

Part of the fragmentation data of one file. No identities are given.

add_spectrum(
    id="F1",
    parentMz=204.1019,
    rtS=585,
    productMz=[106.0651, 144.0444, 162.0549, 204.1019],
    relInt=[2, 2, 100, 25]
)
